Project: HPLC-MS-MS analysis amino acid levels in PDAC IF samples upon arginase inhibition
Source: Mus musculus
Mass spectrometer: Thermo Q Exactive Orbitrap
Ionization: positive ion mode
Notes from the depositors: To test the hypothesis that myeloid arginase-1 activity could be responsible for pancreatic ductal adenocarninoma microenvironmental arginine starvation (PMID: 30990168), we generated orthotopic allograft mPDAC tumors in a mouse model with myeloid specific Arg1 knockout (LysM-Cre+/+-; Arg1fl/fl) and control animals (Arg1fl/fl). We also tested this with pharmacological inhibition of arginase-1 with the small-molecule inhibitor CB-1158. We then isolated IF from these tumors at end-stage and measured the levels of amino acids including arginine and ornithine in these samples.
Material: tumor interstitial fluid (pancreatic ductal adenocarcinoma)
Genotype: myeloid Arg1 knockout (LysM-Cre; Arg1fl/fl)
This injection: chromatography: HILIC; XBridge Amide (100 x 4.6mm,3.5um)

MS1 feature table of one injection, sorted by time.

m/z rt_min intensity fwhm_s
141.1385 0.23 4.2e4 17
83.0578 0.33 6.7e4 20
146.0187 0.59 2.2e5 195
81.9878 0.62 1.4e5 196
206.0772 0.64 6.5e4 204
60.0640 0.67 3.7e4 196
116.0705 0.69 6.5e5 70
126.0773 1.21 4.0e4 59
83.0580 1.35 7.6e4 44
123.0552 1.60 3.7e5 97
116.0705 1.73 6.6e5 34
223.0580 2.02 6.0e4 204
222.0547 2.17 7.0e5 204
240.0653 2.30 5.6e4 202
84.0573 2.56 7.3e4 20
84.0573 2.75 7.2e4 19
121.9743 2.75 4.9e4 41
117.1134 2.85 2.1e5 191
116.0705 2.87 6.6e5 55
84.0573 3.01 6.8e4 31
83.0577 3.03 6.8e4 22
123.0552 3.21 3.2e5 72
114.0662 3.27 8.1e5 12
234.1850 3.29 1.3e5 15
491.2913 3.29 6.0e4 9
492.3232 3.37 1.2e5 11
440.2670 3.40 5.9e4 11
483.6460 3.40 5.7e4 7
434.0313 3.40 3.2e4 6
387.2890 3.42 4.7e4 12
431.3822 3.47 9.8e4 8
429.3721 3.52 2.3e5 13
486.4511 3.52 5.6e4 6
443.3044 3.52 4.5e4 6
387.1366 3.52 3.1e4 6
463.3310 3.55 7.5e5 7
416.2668 3.55 5.1e5 10
462.1459 3.55 4.2e5 13
346.3312 3.55 2.3e5 27
336.3105 3.55 2.3e5 16
